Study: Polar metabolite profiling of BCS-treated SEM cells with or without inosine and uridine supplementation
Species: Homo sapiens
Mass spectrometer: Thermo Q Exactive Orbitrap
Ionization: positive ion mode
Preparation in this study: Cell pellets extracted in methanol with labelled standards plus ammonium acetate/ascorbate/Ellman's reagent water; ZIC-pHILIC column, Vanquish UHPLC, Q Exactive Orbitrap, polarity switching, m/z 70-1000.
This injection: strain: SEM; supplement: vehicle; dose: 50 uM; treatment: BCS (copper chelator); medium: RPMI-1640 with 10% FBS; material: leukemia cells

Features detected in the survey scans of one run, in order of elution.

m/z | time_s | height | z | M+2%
193.122 | 78 | 6.1e4 | - | -
448.363 | 78 | 5.9e4 | - | -
416.264 | 78 | 5.5e4 | - | -
168.069 | 78 | 4.5e4 | - | -
244.154 | 79 | 7.8e4 | - | -
338.157 | 79 | 5.6e4 | - | -
169.122 | 79 | 5.0e4 | - | -
354.227 | 79 | 4.8e4 | - | -
344.227 | 80 | 1.7e5 | - | -
139.075 | 80 | 6.3e4 | - | -
283.190 | 80 | 5.4e4 | - | -
126.066 | 80 | 4.9e4 | - | -
211.079 | 80 | 4.7e4 | - | -
191.164 | 81 | 6.3e4 | - | -
172.116 | 81 | 6.2e4 | - | -
98.984 | 81 | 5.6e4 | - | -
388.253 | 83 | 1.8e5 | - | -
299.258 | 83 | 6.6e4 | - | -
121.101 | 83 | 5.2e4 | - | -
338.320 | 83 | 4.6e4 | - | -
110.071 | 84 | 8.2e4 | - | -
125.082 | 84 | 7.3e4 | - | -
162.091 | 84 | 4.9e4 | - | -
392.313 | 84 | 4.7e4 | - | -
71.939 | 85 | 7.7e5 | - | -
88.112 | 85 | 9.7e4 | - | -
200.128 | 85 | 7.0e4 | - | -
647.413 | 85 | 6.7e4 | - | -
170.081 | 85 | 6.4e4 | - | -
115.075 | 85 | 6.2e4 | - | -
113.071 | 85 | 5.4e4 | - | -
225.148 | 85 | 4.8e4 | - | -
81.070 | 85 | 4.6e4 | - | -
270.115 | 85 | 4.6e4 | - | -
343.295 | 86 | 7.4e4 | - | -
167.107 | 86 | 7.4e4 | - | -
184.133 | 86 | 7.3e4 | - | -
173.201 | 86 | 6.6e4 | - | -
300.216 | 86 | 5.6e4 | - | -
228.159 | 86 | 5.4e4 | - | -
177.127 | 86 | 5.2e4 | - | -
368.263 | 87 | 7.9e4 | - | -
165.018 | 87 | 6.5e4 | - | -
658.508 | 87 | 6.3e4 | - | -
112.039 | 87 | 5.9e4 | - | -
125.096 | 87 | 5.3e4 | - | -
200.201 | 87 | 5.2e4 | - | -
185.117 | 87 | 4.9e4 | - | -
151.112 | 87 | 4.9e4 | - | -
752.556 | 87 | 4.6e4 | - | -
267.195 | 89 | 7.0e4 | - | -
377.325 | 89 | 6.5e4 | - | -
154.050 | 89 | 6.3e4 | - | -
440.943 | 89 | 5.6e4 | - | -
152.107 | 89 | 5.0e4 | - | -
133.079 | 90 | 5.2e4 | - | -
249.185 | 90 | 4.4e4 | - | -
163.133 | 91 | 9.3e4 | - | -
90.091 | 91 | 5.5e4 | - | -
367.268 | 91 | 5.4e4 | - | -
85.076 | 92 | 6.3e5 | - | -
283.175 | 92 | 1.3e5 | - | -
122.071 | 92 | 1.0e5 | - | -
216.159 | 92 | 8.1e4 | - | -
556.441 | 92 | 7.2e4 | - | -
489.361 | 92 | 6.5e4 | - | -
71.085 | 92 | 5.9e4 | - | -
386.326 | 92 | 5.3e4 | - | -
439.381 | 92 | 5.2e4 | - | -
188.092 | 92 | 5.2e4 | - | -
197.117 | 92 | 4.8e4 | - | -
120.065 | 93 | 9.1e4 | - | -
179.107 | 93 | 6.3e4 | - | -
160.097 | 93 | 6.1e4 | - | -
311.313 | 93 | 5.6e4 | - | -
117.102 | 93 | 5.5e4 | - | -
319.284 | 93 | 5.4e4 | - | -
257.222 | 93 | 5.2e4 | - | -
133.086 | 93 | 4.9e4 | - | -
214.144 | 93 | 4.4e4 | - | -
484.254 | 95 | 8.0e4 | - | -
354.248 | 95 | 6.4e4 | - | -
260.185 | 95 | 6.3e4 | - | -
293.195 | 95 | 6.2e4 | - | -
89.060 | 95 | 5.8e4 | - | -
312.253 | 95 | 5.2e4 | - | -
243.206 | 95 | 5.2e4 | - | -
284.081 | 95 | 4.8e4 | - | -
702.536 | 95 | 4.6e4 | - | -
140.082 | 96 | 2.2e5 | - | -
156.077 | 96 | 1.3e5 | - | -
99.055 | 96 | 9.8e4 | - | -
336.311 | 96 | 7.0e4 | - | -
327.201 | 96 | 5.0e4 | - | -
158.118 | 97 | 8.5e4 | - | -
227.175 | 97 | 6.6e4 | - | -
445.335 | 97 | 6.0e4 | - | -
120.044 | 97 | 5.2e4 | - | -
247.226 | 97 | 5.2e4 | - | -
137.082 | 98 | 1.3e5 | - | -
188.128 | 98 | 7.6e4 | - | -
136.087 | 98 | 7.2e4 | - | -
113.071 | 98 | 6.6e4 | - | -
158.190 | 98 | 5.5e4 | - | -
343.154 | 98 | 5.1e4 | - | -
71.939 | 99 | 7.6e5 | - | -
328.295 | 99 | 9.7e4 | - | -
237.169 | 99 | 7.9e4 | - | -
172.116 | 99 | 5.6e4 | - | -
277.179 | 99 | 4.7e4 | - | -
85.076 | 101 | 6.9e5 | - | -
103.087 | 101 | 2.5e5 | - | -
98.071 | 101 | 2.4e5 | - | -
101.071 | 101 | 1.9e5 | - | -
241.154 | 101 | 7.9e4 | - | -
81.045 | 101 | 7.6e4 | - | -
370.279 | 101 | 5.9e4 | - | -
398.178 | 101 | 5.6e4 | - | -
156.081 | 102 | 5.2e4 | - | -
239.149 | 103 | 5.3e5 | - | -
258.206 | 103 | 6.2e4 | - | -
269.211 | 104 | 9.4e4 | - | -
385.273 | 107 | 4.2e5 | - | -
884.543 | 107 | 2.8e5 | - | -
889.572 | 107 | 2.0e5 | - | -
838.554 | 108 | 7.6e5 | 1 | -
885.546 | 108 | 4.1e5 | - | -
837.545 | 108 | 3.6e5 | - | -
902.571 | 109 | 8.5e5 | - | -
620.088 | 109 | 5.9e5 | - | -
722.495 | 109 | 5.1e5 | - | -
776.552 | 109 | 3.3e5 | - | -
339.289 | 109 | 2.6e5 | - | -
744.509 | 110 | 7.9e5 | 2 | -
802.551 | 110 | 7.3e5 | - | -
898.600 | 110 | 7.0e5 | 2 | -
662.094 | 110 | 6.0e5 | - | -
649.439 | 110 | 5.9e5 | - | -
839.079 | 110 | 5.7e5 | - | -
643.772 | 110 | 4.8e5 | - | -
758.527 | 110 | 4.7e5 | 2 | -
825.066 | 111 | 7.8e5 | 2 | -
717.485 | 111 | 7.2e5 | - | -
810.551 | 111 | 6.7e5 | 1 | -
515.006 | 111 | 6.0e5 | 3 | -
852.593 | 111 | 5.5e5 | - | -
830.579 | 111 | 5.3e5 | - | -
605.080 | 111 | 5.1e5 | 3 | -
875.109 | 111 | 4.7e5 | - | -
736.511 | 111 | 4.2e5 | - | -
890.607 | 112 | 8.6e5 | 2 | -
761.515 | 112 | 7.6e5 | - | -
647.084 | 112 | 7.5e5 | - | -
597.727 | 112 | 6.9e5 | - | -
865.557 | 112 | 6.7e5 | - | -
676.301 | 112 | 6.5e5 | - | -
883.107 | 112 | 6.4e5 | - | -
921.115 | 112 | 5.9e5 | - | -
568.376 | 112 | 5.9e5 | - | -
691.312 | 112 | 5.7e5 | - | -
935.132 | 112 | 5.6e5 | - | -
555.020 | 112 | 5.4e5 | - | -
658.291 | 112 | 5.3e5 | - | -
703.472 | 112 | 4.8e5 | - | -
614.422 | 112 | 4.3e5 | - | -
492.345 | 112 | 4.2e5 | - | -
813.540 | 114 | 8.9e5 | - | -
583.051 | 114 | 8.3e5 | 3 | -
783.524 | 114 | 8.2e5 | 2 | -
747.498 | 114 | 8.2e5 | 2 | -
769.509 | 114 | 7.6e5 | 2 | -
827.550 | 114 | 7.5e5 | - | -
816.566 | 114 | 7.2e5 | 2 | -
89.842 | 114 | 6.8e5 | - | -
858.601 | 114 | 6.7e5 | - | -
805.535 | 114 | 6.6e5 | 2 | -
849.562 | 114 | 5.9e5 | - | -
739.499 | 114 | 5.0e5 | - | -
629.097 | 114 | 4.3e5 | 3 | -
794.003 | 115 | 8.6e5 | - | -
839.631 | 115 | 8.3e5 | - | -
90.066 | 115 | 8.2e5 | - | -
815.515 | 115 | 7.8e5 | - | -
840.570 | 115 | 7.5e5 | - | -
578.382 | 115 | 7.2e5 | - | -
855.574 | 115 | 7.1e5 | - | -
612.402 | 115 | 6.6e5 | 3 | -
939.595 | 115 | 6.3e5 | 2 | -
619.753 | 115 | 6.2e5 | - | -
470.332 | 115 | 6.2e5 | - | -
740.524 | 115 | 5.9e5 | - | -
823.511 | 115 | 5.9e5 | - | -
896.621 | 115 | 5.6e5 | 2 | -
912.616 | 115 | 5.5e5 | 2 | -
623.416 | 115 | 5.4e5 | - | -
781.039 | 115 | 5.3e5 | - | -
565.375 | 115 | 5.2e5 | - | -
86.951 | 115 | 4.9e5 | - | -
81.505 | 115 | 4.8e5 | - | -
504.346 | 115 | 4.2e5 | - | -
778.509 | 116 | 8.6e5 | - | -
743.497 | 116 | 8.2e5 | - | -
720.970 | 116 | 8.2e5 | - | -
534.858 | 116 | 7.3e5 | - | -
754.535 | 116 | 7.3e5 | - | -
803.052 | 116 | 6.4e5 | - | -
878.605 | 116 | 6.2e5 | - | -
725.483 | 116 | 5.7e5 | 2 | -
804.554 | 116 | 5.7e5 | - | -
822.634 | 116 | 5.4e5 | - | -
903.574 | 116 | 5.3e5 | - | -
760.509 | 116 | 5.1e5 | - | -
814.555 | 117 | 9.0e5 | - | -
555.355 | 117 | 7.4e5 | - | -
812.543 | 117 | 7.3e5 | - | -
667.943 | 117 | 7.2e5 | - | -
598.061 | 117 | 6.2e5 | - | -
440.285 | 117 | 6.2e5 | - | -
661.760 | 117 | 5.2e5 | - | -
871.576 | 117 | 5.0e5 | - | -
844.548 | 117 | 4.9e5 | - | -
888.568 | 118 | 8.5e5 | - | -
774.483 | 118 | 8.4e5 | - | -
645.428 | 118 | 8.2e5 | 2 | -
689.557 | 118 | 8.2e5 | - | -
818.510 | 118 | 7.4e5 | - | -
686.430 | 118 | 6.9e5 | - | -
352.160 | 118 | 6.8e5 | - | -
712.470 | 118 | 6.8e5 | - | -
698.957 | 118 | 6.5e5 | - | -
720.551 | 118 | 6.4e5 | - | -
824.014 | 118 | 5.6e5 | - | -
853.047 | 118 | 5.0e5 | - | -
587.889 | 118 | 4.4e5 | - | -
343.187 | 119 | 8.5e5 | - | -
862.535 | 119 | 7.9e5 | - | -
299.161 | 119 | 7.7e5 | - | -
778.569 | 119 | 7.3e5 | - | -
520.339 | 119 | 6.8e5 | - | -
435.315 | 119 | 6.6e5 | - | -
125.000 | 119 | 6.4e5 | - | -
816.017 | 119 | 5.3e5 | - | -
602.410 | 119 | 5.0e5 | - | -
87.511 | 120 | 8.9e5 | - | -
605.550 | 120 | 8.6e5 | - | -
692.557 | 120 | 8.2e5 | - | -
791.622 | 120 | 8.0e5 | - | -
756.498 | 120 | 7.8e5 | - | -
639.410 | 120 | 7.8e5 | - | -
870.522 | 120 | 7.7e5 | - | -
730.458 | 120 | 7.7e5 | - | -
556.870 | 120 | 7.7e5 | - | -
426.306 | 120 | 6.8e5 | - | -
840.642 | 120 | 6.6e5 | - | -
797.586 | 120 | 5.7e5 | - | -
617.397 | 120 | 5.4e5 | - | -
622.408 | 120 | 5.3e5 | - | -
907.605 | 120 | 4.5e5 | - | -
447.995 | 122 | 9.0e5 | - | -
820.620 | 122 | 8.1e5 | - | -
767.575 | 122 | 7.9e5 | - | -
805.490 | 122 | 7.5e5 | - | -
654.440 | 122 | 6.6e5 | - | -
661.925 | 122 | 6.4e5 | - | -
438.971 | 122 | 5.9e5 | - | -
629.548 | 122 | 5.3e5 | - | -
78.174 | 123 | 8.0e5 | - | -
780.588 | 123 | 6.8e5 | - | -
956.561 | 123 | 6.6e5 | - | -
538.520 | 123 | 6.1e5 | - | -
572.355 | 123 | 6.1e5 | - | -
87.735 | 123 | 5.8e5 | - | -
115.075 | 123 | 5.5e5 | - | -
530.288 | 124 | 9.0e5 | - | -
776.579 | 124 | 7.9e5 | - | -
798.597 | 124 | 7.4e5 | - | -
614.446 | 124 | 7.1e5 | - | -
822.538 | 124 | 7.0e5 | - | -
690.540 | 124 | 7.0e5 | - | -
828.516 | 124 | 7.0e5 | - | -
913.539 | 124 | 6.3e5 | - | -
700.571 | 124 | 6.3e5 | - | -
699.471 | 124 | 5.8e5 | - | -
454.283 | 124 | 5.8e5 | - | -
531.325 | 125 | 7.8e5 | - | -
731.604 | 125 | 6.3e5 | - | -
963.625 | 125 | 5.5e5 | - | -
586.697 | 126 | 8.4e5 | - | -
445.288 | 126 | 7.1e5 | - | -
254.211 | 126 | 5.6e5 | - | -
717.938 | 127 | 9.0e5 | - | -
849.014 | 127 | 7.3e5 | - | -
751.543 | 127 | 7.2e5 | - | -
601.038 | 127 | 6.4e5 | 3 | -
272.222 | 127 | 5.3e5 | - | -
761.963 | 127 | 5.1e5 | - | -
771.568 | 128 | 6.2e5 | - | -
348.722 | 128 | 5.1e5 | - | -
460.203 | 128 | 4.7e5 | - | -
390.732 | 130 | 8.3e5 | - | -
332.149 | 130 | 5.6e5 | - | -
368.263 | 130 | 4.6e5 | - | -
357.088 | 131 | 6.8e5 | - | -
72.041 | 131 | 6.3e5 | - | -
276.195 | 131 | 5.9e5 | - | -
76.933 | 131 | 5.8e5 | - | -
277.200 | 131 | 5.5e5 | - | -
72.265 | 131 | 5.2e5 | - | -
227.164 | 131 | 4.8e5 | - | -
81.825 | 131 | 4.6e5 | - | -
211.169 | 131 | 4.6e5 | - | -
150.027 | 131 | 4.1e5 | - | -
315.122 | 132 | 7.1e5 | - | -
370.279 | 132 | 5.7e5 | - | -
74.711 | 132 | 5.1e5 | - | -
77.157 | 132 | 4.5e5 | - | -
163.148 | 132 | 4.4e5 | - | -
309.126 | 133 | 5.5e5 | - | -
181.159 | 133 | 4.0e5 | - | -
209.154 | 134 | 5.7e5 | - | -
630.387 | 134 | 4.8e5 | - | -
583.386 | 134 | 3.3e5 | - | -
166.159 | 135 | 6.7e5 | - | -
192.138 | 135 | 6.1e5 | - | -
193.159 | 135 | 5.9e5 | - | -
295.211 | 136 | 7.8e5 | - | -
184.170 | 136 | 7.3e5 | - | -
371.326 | 136 | 6.8e5 | - | -
225.196 | 136 | 5.8e5 | - | -
452.277 | 136 | 5.8e5 | - | -
239.128 | 136 | 5.7e5 | - | -
519.321 | 136 | 5.4e5 | - | -
163.133 | 138 | 8.8e5 | - | -
243.099 | 138 | 7.6e5 | - | -
455.248 | 138 | 5.7e5 | - | -
647.909 | 138 | 4.8e5 | - | -
844.046 | 138 | 4.1e5 | - | -
632.743 | 138 | 3.6e5 | - | -
840.571 | 138 | 3.5e5 | - | -
393.159 | 138 | 3.4e5 | - | -
358.367 | 139 | 9.0e5 | - | -
237.169 | 139 | 6.7e5 | - | -
255.185 | 139 | 6.3e5 | - | -
201.160 | 139 | 6.3e5 | - | -
219.057 | 139 | 6.0e5 | - | -
230.248 | 139 | 5.1e5 | - | -
152.143 | 139 | 4.9e5 | - | -
669.923 | 139 | 4.9e5 | - | -
228.159 | 139 | 4.6e5 | - | -
285.094 | 139 | 4.4e5 | - | -
730.573 | 139 | 3.2e5 | - | -
411.222 | 140 | 7.1e5 | - | -
211.096 | 140 | 7.0e5 | - | -
327.201 | 140 | 6.1e5 | - | -
240.232 | 140 | 6.0e5 | - | -
170.154 | 140 | 5.7e5 | - | -
354.336 | 140 | 4.4e5 | - | -
858.600 | 140 | 4.2e5 | - | -
200.165 | 140 | 4.1e5 | - | -
384.222 | 141 | 7.6e5 | - | -
358.207 | 141 | 6.5e5 | - | -
408.003 | 141 | 5.7e5 | - | -
367.195 | 142 | 5.7e5 | - | -
206.075 | 142 | 5.1e5 | - | -
906.601 | 142 | 4.1e5 | - | -
855.573 | 142 | 3.8e5 | - | -
163.148 | 142 | 3.4e5 | - | -
193.144 | 143 | 7.8e5 | - | -
523.080 | 143 | 6.3e5 | - | -
180.102 | 143 | 3.6e5 | - | -
183.102 | 143 | 3.5e5 | - | -
156.138 | 145 | 4.1e5 | - | -
135.102 | 145 | 3.8e5 | - | -
705.526 | 145 | 3.8e5 | - | -
224.164 | 145 | 3.6e5 | - | -
158.154 | 145 | 3.0e5 | - | -
254.211 | 145 | 2.8e5 | - | -
287.232 | 146 | 3.3e5 | - | -
244.154 | 146 | 2.9e5 | - | -
708.543 | 146 | 2.8e5 | - | -
123.080 | 147 | 4.7e5 | - | -
202.144 | 147 | 4.3e5 | - | -
169.086 | 147 | 4.0e5 | - | -
403.305 | 147 | 3.5e5 | - | -
793.556 | 147 | 3.4e5 | - | -
530.016 | 147 | 3.4e5 | - | -
454.284 | 147 | 3.1e5 | - | -
371.326 | 147 | 2.5e5 | - | -
860.614 | 147 | 2.4e5 | - | -
194.081 | 149 | 8.8e5 | - | -
314.180 | 150 | 5.4e5 | - | -
196.097 | 150 | 4.8e5 | - | -
192.138 | 150 | 4.4e5 | - | -
133.086 | 151 | 5.8e5 | - | -
330.336 | 151 | 5.4e5 | - | -
700.571 | 151 | 2.6e5 | - | -
181.159 | 151 | 2.5e5 | - | -
192.159 | 153 | 7.6e5 | - | -
151.087 | 153 | 6.9e5 | - | -
212.149 | 154 | 5.3e5 | - | -
